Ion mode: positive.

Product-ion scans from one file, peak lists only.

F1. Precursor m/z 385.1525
42.000:41|53.000:36|65.000:26|77.000:55|97.000:73|107.000:100|119.000:84|131.000:31|147.000:45|152.000:70|171.000:29|197.000:82|202.000:25|225.000:24|239.000:90|240.000:37|255.000:27|267.000:43|284.000:32|298.000:46|317.000:28|331.000:45
